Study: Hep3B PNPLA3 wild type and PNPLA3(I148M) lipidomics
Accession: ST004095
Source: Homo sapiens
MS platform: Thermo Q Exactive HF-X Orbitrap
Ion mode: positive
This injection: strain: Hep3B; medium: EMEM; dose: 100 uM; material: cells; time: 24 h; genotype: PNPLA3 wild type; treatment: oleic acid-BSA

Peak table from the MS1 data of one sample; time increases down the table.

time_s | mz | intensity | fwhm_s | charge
987 | 1118.7915 | 1.8e6 | 6 | 1
987 | 829.7067 | 1.1e6 | 15 | -
988 | 1158.7842 | 3.6e6 | 6 | 1
988 | 832.6215 | 1.4e6 | 7 | 1
988 | 693.6136 | 1.3e6 | 7 | 1
988 | 716.6184 | 8.2e5 | 8 | -
988 | 214.4164 | 5.8e5 | 12 | -
989 | 1315.1716 | 3.8e6 | 4 | 1
989 | 649.5763 | 3.3e6 | 5 | 1
989 | 1336.1012 | 1.2e6 | 4 | 1
989 | 700.6062 | 9.5e5 | 99 | -
989 | 694.6344 | 6.0e5 | 7 | 1
990 | 648.6282 | 3.3e6 | 5 | 1
990 | 630.6180 | 2.5e6 | 5 | 1
990 | 684.6115 | 1.4e6 | 150 | -
990 | 670.6084 | 1.0e6 | 5 | -
990 | 841.7145 | 1.0e6 | 13 | 1
990 | 815.6368 | 7.6e5 | 15 | -
990 | 722.6287 | 6.9e5 | 5 | -
990 | 1305.1640 | 6.0e5 | 4 | 1
991 | 798.6814 | 4.4e6 | 6 | 1
991 | 780.6707 | 1.3e6 | 6 | 1
992 | 616.6026 | 7.8e6 | 6 | 1
992 | 614.5715 | 6.1e6 | 6 | 1
992 | 619.5270 | 5.1e6 | 6 | 1
992 | 790.6865 | 3.1e6 | 13 | 1
992 | 656.5952 | 2.7e6 | 6 | -
992 | 579.5344 | 2.7e6 | 6 | 1
992 | 635.5009 | 1.8e6 | 6 | 1
992 | 1216.0648 | 1.1e6 | 4 | 1
992 | 830.7080 | 1.0e6 | 6 | 1
992 | 820.6608 | 8.4e5 | 7 | 1
993 | 605.5501 | 7.4e6 | 6 | 1
993 | 1268.0960 | 6.0e6 | 6 | 1
993 | 1242.0807 | 4.2e6 | 5 | 1
993 | 1263.1406 | 1.3e6 | 6 | 1
993 | 965.8636 | 9.8e5 | 6 | 1
993 | 1237.1245 | 9.3e5 | 5 | 1
993 | 678.6502 | 7.8e5 | 5 | -
993 | 1279.1477 | 6.9e5 | 4 | 1
